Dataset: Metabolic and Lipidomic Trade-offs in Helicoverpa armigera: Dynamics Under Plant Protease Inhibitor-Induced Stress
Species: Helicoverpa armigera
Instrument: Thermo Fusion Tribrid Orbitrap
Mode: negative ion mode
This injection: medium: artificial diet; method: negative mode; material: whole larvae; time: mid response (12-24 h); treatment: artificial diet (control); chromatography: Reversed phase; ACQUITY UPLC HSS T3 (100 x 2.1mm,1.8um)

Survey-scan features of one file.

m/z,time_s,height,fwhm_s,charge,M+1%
946.6126,187,1.2e4,9,1,72
409.2274,187,1.2e4,16,-,-
383.3036,187,1.2e4,14,-,-
576.8640,187,9.2e3,28,-,-
603.2286,187,8.6e3,14,-,-
384.9355,189,7.2e4,28,1,7
452.9231,189,7.0e4,26,-,-
587.2544,189,6.6e4,11,1,37
378.9187,189,6.5e4,30,-,-
248.9606,189,5.7e4,30,-,-
514.8935,189,4.0e4,16,1,13
588.8981,189,3.0e4,14,-,-
582.8812,189,2.9e4,16,-,-
394.8912,189,2.7e4,30,-,-
299.0955,189,2.4e4,11,-,-
581.2373,189,1.9e4,11,1,27
441.2501,189,1.9e4,11,-,-
442.8944,189,1.9e4,19,-,-
513.2500,189,1.7e4,12,-,-
306.9193,189,1.7e4,28,-,-
510.8819,189,1.7e4,16,-,-
468.8968,189,1.6e4,28,-,-
650.8688,189,1.6e4,14,-,-
260.8739,189,1.5e4,35,-,-
577.2256,189,1.5e4,11,-,-
530.8670,189,1.4e4,28,-,-
400.9094,189,1.4e4,14,-,-
254.9266,189,1.3e4,32,-,-
462.8795,189,1.3e4,30,-,-
649.2250,189,1.3e4,11,1,45
536.8847,189,1.3e4,16,-,-
326.9036,189,1.2e4,34,-,-
785.2000,189,1.2e4,7,-,-
645.2132,189,1.1e4,9,-,-
344.0934,189,1.1e4,9,-,-
238.9318,189,1.1e4,18,-,-
578.8693,189,1.1e4,9,-,-
535.2415,189,1.1e4,12,-,-
656.8860,189,1.0e4,16,-,-
332.9220,189,1.0e4,18,-,-
425.2584,189,1.0e4,14,-,-
504.8652,189,1.0e4,16,-,-
390.9015,189,9.7e3,28,-,-
436.8774,189,9.3e3,16,-,-
503.2401,189,9.1e3,14,-,-
604.8721,189,8.9e3,12,-,-
666.8425,189,8.9e3,14,-,-
310.9312,191,4.4e4,32,-,-
520.9105,191,4.2e4,26,-,-
655.2420,191,3.9e4,11,1,33
444.3336,191,3.2e4,16,1,26
242.9437,191,2.9e4,30,-,-
723.2295,191,2.5e4,11,1,42
387.2308,191,2.5e4,9,-,-
255.2332,191,2.1e4,26,1,20
374.9068,191,1.9e4,16,-,-
337.1431,191,1.7e4,9,-,-
397.2600,191,1.7e4,16,1,29
362.9413,191,1.7e4,28,-,-
268.7793,191,1.6e4,41,-,-
717.2123,191,1.5e4,9,-,-
509.2379,191,1.5e4,11,-,-
383.3064,191,1.5e4,18,-,-
445.2599,191,1.5e4,16,1,28
791.2168,191,1.5e4,11,1,45
322.9140,191,1.3e4,30,-,-
368.8897,191,1.2e4,14,-,-
859.2048,191,1.2e4,7,-,-
468.2691,191,1.1e4,11,-,-
508.8768,191,1.1e4,14,-,-
598.8545,191,1.1e4,14,-,-
419.2687,191,1.1e4,19,-,-
671.2158,191,9.5e3,7,-,-
625.4699,191,9.5e3,49,-,-
767.5917,191,9.4e3,11,-,-
396.8913,191,8.7e3,30,-,-
350.8432,191,8.7e3,32,-,-
389.2282,191,8.5e3,7,-,-
301.1663,192,1.5e4,12,-,-
436.0602,192,1.2e4,11,-,-
421.2811,192,9.2e3,14,-,-
839.3008,194,2.9e4,42,1,18
900.2679,194,2.8e4,46,-,-
786.2841,194,2.0e4,41,-,-
974.2716,194,1.8e4,7,-,-
446.0894,194,1.3e4,11,-,-
848.2528,194,8.4e3,34,-,-
764.2931,196,4.9e4,39,1,41
619.3205,196,4.7e4,21,1,35
904.6415,196,4.5e4,11,1,59
692.2935,196,3.8e4,42,1,31
380.2813,196,2.0e4,14,-,-
626.3028,196,2.0e4,35,-,-
972.6287,196,1.5e4,11,-,-
651.3260,196,1.4e4,21,-,-
754.2940,196,1.4e4,35,-,-
478.2639,196,1.3e4,32,-,-
780.2650,196,1.3e4,27,-,-
854.2716,196,1.3e4,42,-,-
651.3119,196,1.2e4,14,-,-
816.3026,196,9.6e3,34,-,-
1065.6163,196,8.2e3,11,-,-
696.3057,198,6.8e4,19,1,34
624.3060,198,5.2e4,39,-,-
566.3896,198,3.4e4,12,-,-
718.2966,198,2.4e4,35,1,30
618.3207,198,2.4e4,18,-,-
566.3060,198,2.0e4,18,-,-
562.3670,198,1.5e4,18,-,-
997.6287,198,1.3e4,14,-,-
570.3719,198,1.3e4,21,-,-
566.4208,198,1.1e4,11,-,-
1197.6552,198,9.7e3,16,-,-
339.2543,198,9.0e3,28,-,-
596.3586,198,8.4e3,11,-,-
1061.6808,199,6.6e4,12,1,53
973.6288,199,5.7e4,14,1,59
567.3217,199,4.9e4,14,1,20
478.2696,199,3.4e4,16,1,26
1041.6155,199,1.5e4,18,1,50
712.2782,199,1.3e4,18,1,41
1057.6024,199,1.3e4,16,-,-
601.3385,199,9.5e3,9,-,-
1077.6680,199,9.5e3,12,1,55
1145.6558,199,9.3e3,16,1,69
566.3820,201,4.5e4,19,-,-
650.3090,201,3.5e4,23,-,-
590.3226,201,3.1e4,12,1,27
583.3375,201,2.1e4,23,-,-
479.2759,201,2.1e4,14,-,-
1129.6684,201,2.0e4,16,1,60
862.5942,201,1.9e4,12,1,51
671.4182,201,1.8e4,18,1,46
931.5815,201,1.2e4,11,-,-
1109.6041,201,9.3e3,23,-,-
624.2240,201,9.3e3,21,-,-
711.2694,201,8.3e3,16,-,-
1135.6185,203,6.4e4,18,1,52
979.5789,203,4.2e4,28,1,50
625.3099,203,1.9e4,39,-,-
623.4539,203,1.6e4,62,1,53
1047.5668,203,1.6e4,30,1,55
630.2437,203,1.6e4,34,1,45
686.3077,203,1.2e4,39,-,-
321.2108,203,1.1e4,25,-,-
610.3744,203,9.8e3,19,-,-
566.4045,203,9.1e3,23,-,-
1129.6009,203,8.4e3,12,1,81
615.3532,203,8.3e3,11,-,-
442.2970,205,2.2e4,18,1,46
680.3266,205,1.8e4,18,-,-
562.2572,205,1.6e4,39,1,33
576.2720,205,1.2e4,32,-,-
475.2033,205,1.0e4,18,-,-
481.4162,205,9.3e3,14,-,-
1193.5760,205,9.0e3,30,-,-
782.2227,205,8.8e3,35,-,-
299.2594,206,6.4e4,35,-,-
281.2486,206,5.4e4,28,1,22
336.2548,206,5.3e4,16,1,23
608.2528,206,3.7e4,35,1,27
449.2683,206,1.4e4,26,-,-
1125.5896,206,9.3e3,28,-,-
719.3137,206,8.6e3,30,-,-
676.2401,208,3.3e4,39,1,29
563.2731,208,1.3e4,35,-,-
833.2836,208,1.2e4,42,-,-
692.2135,208,1.1e4,14,-,-
605.2440,208,9.6e3,39,-,-
660.2625,210,1.1e4,34,-,-
538.3357,210,1.0e4,19,-,-
470.3493,212,7.4e4,16,1,33
325.2751,212,6.5e4,18,1,23
480.3086,212,5.4e4,18,1,31
409.3223,212,1.9e4,12,-,-
521.3349,212,1.4e4,14,-,-
698.2313,212,1.4e4,33,-,-
488.3599,212,1.3e4,18,-,-
603.2416,212,9.6e3,21,-,-
428.2840,212,8.9e3,14,-,-
813.2191,212,8.9e3,44,-,-
761.2847,212,8.4e3,62,-,-
613.2701,214,4.6e4,21,-,-
744.2280,214,2.8e4,37,-,-
445.2840,214,2.1e4,14,1,25
467.2658,214,1.9e4,16,1,35
910.5922,214,1.9e4,14,1,57
675.2409,214,1.5e4,11,-,-
607.2538,214,1.5e4,16,-,-
1066.6314,214,1.4e4,16,-,-
300.2628,214,1.3e4,32,-,-
743.2288,214,1.3e4,16,-,-
494.2851,214,1.2e4,14,-,-
1134.6189,214,1.2e4,16,-,-
598.2550,214,1.0e4,39,-,-
537.2569,214,9.6e3,42,-,-
1046.5669,214,9.4e3,14,-,-
930.6567,215,3.8e4,18,1,61
888.6100,215,3.6e4,14,1,55
681.2580,215,2.5e4,23,-,-
